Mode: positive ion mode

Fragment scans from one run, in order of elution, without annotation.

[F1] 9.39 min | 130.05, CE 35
{"mz": [83.97, 85.92, 102.04],
 "intensity": [100, 3, 3]}

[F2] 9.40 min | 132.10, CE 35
{"mz": [86.01, 88.03, 114.03],
 "intensity": [100, 5, 3]}

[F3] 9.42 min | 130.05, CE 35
{"mz": [83.97, 85.89, 101.96],
 "intensity": [100, 2, 3]}

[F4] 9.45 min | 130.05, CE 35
{"mz": [83.92, 85.96, 101.95],
 "intensity": [100, 3, 3]}

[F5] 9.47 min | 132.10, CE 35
{"mz": [86.00, 88.01, 113.95],
 "intensity": [100, 4, 2]}

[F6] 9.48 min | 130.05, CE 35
{"mz": [83.96, 85.92, 102.06],
 "intensity": [100, 3, 3]}

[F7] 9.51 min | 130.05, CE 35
{"mz": [83.96, 102.03],
 "intensity": [100, 3]}

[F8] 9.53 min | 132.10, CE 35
{"mz": [85.98, 87.92, 114.01],
 "intensity": [100, 4, 2]}

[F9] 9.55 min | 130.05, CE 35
{"mz": [83.98, 86.00, 102.03],
 "intensity": [100, 3, 3]}

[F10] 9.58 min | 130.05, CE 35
{"mz": [83.94, 86.06, 101.98],
 "intensity": [100, 2, 3]}

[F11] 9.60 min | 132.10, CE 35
{"mz": [86.00, 88.01, 114.00],
 "intensity": [100, 4, 2]}

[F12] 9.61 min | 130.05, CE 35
{"mz": [83.96, 86.01, 101.95],
 "intensity": [100, 3, 3]}

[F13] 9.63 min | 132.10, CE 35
{"mz": [86.01, 87.97, 113.99],
 "intensity": [100, 4, 2]}

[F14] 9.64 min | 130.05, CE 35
{"mz": [83.96, 85.94, 101.97],
 "intensity": [100, 2, 3]}

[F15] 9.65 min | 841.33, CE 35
{"mz": [626.26, 646.84, 647.44, 652.17, 670.09, 679.39, 684.24, 765.27, 773.34, 791.26, 805.24, 809.23, 823.15],
 "intensity": [22, 2, 4, 23, 9, 2, 58, 3, 4, 9, 7, 100, 7]}

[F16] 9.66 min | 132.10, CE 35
{"mz": [86.04, 87.94, 113.94],
 "intensity": [100, 4, 2]}

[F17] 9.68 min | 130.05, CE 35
{"mz": [83.96, 85.98, 102.05],
 "intensity": [100, 3, 3]}

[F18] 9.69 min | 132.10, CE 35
{"mz": [85.98, 88.01, 113.99],
 "intensity": [100, 4, 3]}

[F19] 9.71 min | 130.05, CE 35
{"mz": [83.95, 85.99, 102.03],
 "intensity": [100, 2, 3]}

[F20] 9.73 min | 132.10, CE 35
{"mz": [86.07, 88.03, 114.06],
 "intensity": [100, 5, 3]}

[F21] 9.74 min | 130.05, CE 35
{"mz": [83.99, 85.93, 101.96],
 "intensity": [100, 2, 3]}

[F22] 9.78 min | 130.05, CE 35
{"mz": [83.96, 85.95, 101.98],
 "intensity": [100, 2, 3]}

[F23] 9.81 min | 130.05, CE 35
{"mz": [83.95, 86.05, 102.04],
 "intensity": [100, 2, 3]}

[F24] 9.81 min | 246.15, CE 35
{"mz": [142.11, 157.13, 200.13, 228.26, 229.12],
 "intensity": [9, 2, 11, 9, 100]}

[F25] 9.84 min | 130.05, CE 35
{"mz": [83.99, 86.01, 102.06],
 "intensity": [100, 3, 3]}

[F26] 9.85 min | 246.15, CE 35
{"mz": [142.14, 157.10, 200.11, 228.42, 229.12],
 "intensity": [9, 3, 11, 12, 100]}

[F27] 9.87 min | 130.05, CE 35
{"mz": [84.01, 86.00, 102.07],
 "intensity": [100, 2, 3]}

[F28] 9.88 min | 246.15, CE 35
{"mz": [142.21, 157.16, 200.24, 229.04],
 "intensity": [8, 3, 10, 100]}

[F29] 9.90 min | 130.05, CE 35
{"mz": [83.97, 85.99, 102.06],
 "intensity": [100, 3, 3]}

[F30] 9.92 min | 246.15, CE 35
{"mz": [142.23, 157.16, 200.14, 217.98, 228.37, 229.19],
 "intensity": [8, 2, 14, 3, 19, 100]}

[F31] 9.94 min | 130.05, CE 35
{"mz": [83.96, 86.08, 102.05],
 "intensity": [100, 2, 3]}

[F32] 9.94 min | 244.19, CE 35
{"mz": [226.18],
 "intensity": [100]}

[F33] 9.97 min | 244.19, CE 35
{"mz": [226.17],
 "intensity": [100]}

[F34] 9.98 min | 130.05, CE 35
{"mz": [83.97, 86.05, 102.03],
 "intensity": [100, 2, 3]}

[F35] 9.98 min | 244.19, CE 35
{"mz": [227.15],
 "intensity": [100]}

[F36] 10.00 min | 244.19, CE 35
{"mz": [226.17],
 "intensity": [100]}

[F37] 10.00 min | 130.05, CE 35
{"mz": [83.97, 85.94, 102.01],
 "intensity": [100, 2, 2]}

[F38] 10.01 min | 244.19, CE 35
{"mz": [227.17],
 "intensity": [100]}

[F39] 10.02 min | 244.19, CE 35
{"mz": [226.22],
 "intensity": [100]}

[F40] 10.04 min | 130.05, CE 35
{"mz": [83.98, 85.96, 101.90],
 "intensity": [100, 3, 3]}
